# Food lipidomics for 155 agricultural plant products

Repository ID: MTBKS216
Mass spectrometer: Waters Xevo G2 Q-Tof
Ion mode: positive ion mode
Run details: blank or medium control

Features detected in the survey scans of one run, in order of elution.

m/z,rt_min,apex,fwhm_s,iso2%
186.045,13.36,1.9e2,4,-
215.024,13.36,1.2e2,2,-
141.963,13.36,2.0e2,4,-
139.049,13.36,1.6e2,2,-
118.087,13.38,2.6e2,2,-
199.006,13.38,1.3e2,2,-
187.005,13.38,2.1e2,3,-
105.949,13.39,2.7e2,2,-
103.959,13.39,4.4e2,3,-
147.989,13.39,2.1e2,2,-
219.167,13.40,2.4e2,2,-
129.101,13.40,2.2e2,3,-
145.980,13.40,1.3e2,3,-
391.281,13.41,4.0e2,2,-
167.016,13.42,1.9e2,2,-
186.046,13.43,2.0e2,6,-
118.084,13.43,1.9e2,3,-
207.154,13.45,4.8e2,1,-
200.059,13.45,1.7e2,3,-
105.956,13.46,4.7e2,2,-
215.019,13.46,3.0e2,2,-
258.116,13.46,2.3e2,1,-
279.093,13.46,1.8e2,5,-
105.954,13.47,2.7e2,3,-
318.136,13.48,2.2e2,2,-
215.025,13.48,1.7e2,2,-
171.150,13.49,3.2e2,2,-
147.988,13.50,1.7e2,3,-
130.056,13.52,2.0e2,3,-
186.035,13.52,1.9e2,1,-
145.986,13.52,4.0e2,6,-
105.951,13.52,2.2e2,5,-
241.196,13.53,2.4e2,2,-
198.160,13.53,1.4e2,2,-
207.159,13.54,2.1e2,2,-
155.977,13.54,4.3e2,2,-
129.104,13.54,3.4e2,2,-
215.022,13.54,3.2e2,2,-
258.118,13.55,1.4e2,2,-
182.987,13.55,4.2e2,3,-
